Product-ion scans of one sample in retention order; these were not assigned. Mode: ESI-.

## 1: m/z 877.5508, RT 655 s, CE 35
699.557(100)
741.604(76)
831.654(70)
609.508(5)
627.518(4)
100.933(4)

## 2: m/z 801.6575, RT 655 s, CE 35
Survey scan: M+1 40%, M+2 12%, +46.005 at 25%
173.029(100)
404.361(99)
112.985(89)
122.988(78)
115.895(67)
93.881(58)

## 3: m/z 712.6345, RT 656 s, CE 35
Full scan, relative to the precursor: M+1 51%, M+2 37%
304.914(100)
174.956(67)
546.675(43)
154.176(42)
280.846(41)
152.092(39)
428.675(37)
92.108(36)
151.010(35)
106.917(34)
92.082(32)
123.076(32)

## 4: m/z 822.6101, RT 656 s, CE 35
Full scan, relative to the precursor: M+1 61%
580.871(100)
644.879(93)
155.144(75)
125.916(60)
114.996(52)

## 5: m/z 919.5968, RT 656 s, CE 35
741.604(100)
873.699(38)
100.933(5)
609.506(5)
158.974(5)

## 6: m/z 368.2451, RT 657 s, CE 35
324.091(100)
224.076(72)
296.097(49)
266.012(38)
199.044(38)
138.026(37)
267.312(36)
300.224(34)

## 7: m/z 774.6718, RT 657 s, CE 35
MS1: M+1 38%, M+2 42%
738.696(100)
774.672(57)
596.384(23)
728.478(14)
365.377(10)
304.912(8)
306.745(7)
587.107(7)
454.425(7)
283.189(6)
228.166(5)
213.997(5)
135.063(4)
109.917(4)

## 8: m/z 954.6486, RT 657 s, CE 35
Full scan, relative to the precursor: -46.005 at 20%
909.645(100)
777.545(41)
819.582(17)
687.490(9)
891.628(8)
690.508(5)

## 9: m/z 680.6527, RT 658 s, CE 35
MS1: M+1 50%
599.639(100)
641.038(87)
343.381(80)
397.445(80)
123.957(76)
111.148(76)
403.795(71)

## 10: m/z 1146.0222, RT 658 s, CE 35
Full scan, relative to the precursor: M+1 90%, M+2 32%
299.258(100)
836.512(99)
281.248(32)
425.080(30)
796.822(29)
436.013(28)
393.774(27)
250.988(25)
132.054(22)
122.111(20)
118.971(19)

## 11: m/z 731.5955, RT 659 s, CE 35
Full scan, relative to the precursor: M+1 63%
461.307(100)
731.601(68)
685.438(19)
463.290(15)
553.339(12)
595.389(10)
462.288(9)
456.030(4)

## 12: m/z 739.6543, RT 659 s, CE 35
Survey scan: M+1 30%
347.171(100)
656.408(83)
191.135(82)
670.263(77)
669.293(76)
157.021(76)
706.172(74)
227.078(74)
261.143(68)
147.073(61)
124.111(50)
105.093(50)
118.996(50)

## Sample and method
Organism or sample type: Homo sapiens
Mass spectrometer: Obitrap ID-X Tribrid
Method: HILIC, negative ESI, metabolomics
Decomposition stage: Skeletonised
Time: 834 days post-mortem
Material: tibial bone
Clinical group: deceased body donor
Dataset: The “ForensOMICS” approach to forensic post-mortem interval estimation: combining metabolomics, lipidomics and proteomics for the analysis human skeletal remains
